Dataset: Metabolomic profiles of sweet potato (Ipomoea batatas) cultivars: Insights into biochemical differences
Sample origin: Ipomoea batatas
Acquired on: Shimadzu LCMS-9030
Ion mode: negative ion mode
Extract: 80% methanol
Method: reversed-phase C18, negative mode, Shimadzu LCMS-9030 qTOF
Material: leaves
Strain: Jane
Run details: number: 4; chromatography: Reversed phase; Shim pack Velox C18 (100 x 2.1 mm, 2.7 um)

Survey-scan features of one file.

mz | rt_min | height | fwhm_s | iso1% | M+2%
683.274 | 4.76 | 4.1e3 | 5 | - | -
586.201 | 4.76 | 1.8e3 | 6 | - | -
365.164 | 4.76 | 1.5e3 | 5 | - | -
603.124 | 4.76 | 2.3e3 | 3 | - | -
588.216 | 4.76 | 1.4e3 | 6 | - | -
729.268 | 4.76 | 1.3e3 | 6 | - | -
947.436 | 4.77 | 2.0e3 | 5 | 53 | -
647.410 | 4.77 | 1.3e3 | 2 | - | -
531.225 | 4.77 | 2.3e3 | 7 | - | -
647.445 | 4.77 | 1.7e3 | 2 | 52 | -
629.227 | 4.77 | 1.2e3 | 5 | - | -
647.428 | 4.78 | 3.0e3 | 1 | - | -
641.263 | 4.78 | 2.6e3 | 5 | 45 | -
349.036 | 4.78 | 1.2e3 | 5 | - | -
207.139 | 4.78 | 4.5e3 | 6 | - | -
647.419 | 4.78 | 2.8e3 | 1 | - | -
563.347 | 4.78 | 1.9e3 | 2 | - | -
913.471 | 4.79 | 1.2e3 | 6 | - | -
579.259 | 4.79 | 1.2e3 | 3 | - | -
889.431 | 4.79 | 2.1e3 | 5 | - | -
591.303 | 4.79 | 2.1e3 | 11 | 41 | -
605.289 | 4.80 | 1.9e3 | 17 | - | -
515.249 | 4.80 | 1.5e3 | 3 | - | -
588.244 | 4.80 | 1.1e3 | 3 | - | -
819.367 | 4.80 | 1.9e3 | 7 | - | -
785.383 | 4.80 | 3.4e3 | 6 | 47 | -
537.276 | 4.80 | 1.3e3 | 1 | - | -
775.355 | 4.81 | 3.1e3 | 6 | 45 | -
479.210 | 4.81 | 2.5e3 | 10 | - | -
647.410 | 4.81 | 1.1e3 | 3 | - | -
647.431 | 4.81 | 1.5e3 | 1 | - | -
589.287 | 4.81 | 1.3e3 | 14 | - | -
537.102 | 4.82 | 4.0e3 | 57 | - | -
727.377 | 4.82 | 2.7e3 | 5 | 46 | 20
777.354 | 4.82 | 1.3e3 | 6 | - | -
582.290 | 4.83 | 3.7e3 | 6 | - | -
539.215 | 4.83 | 1.9e3 | 6 | - | -
659.273 | 4.83 | 1.4e3 | 5 | 33 | -
223.110 | 4.84 | 1.1e3 | 3 | - | -
285.207 | 4.84 | 1.3e3 | 5 | - | -
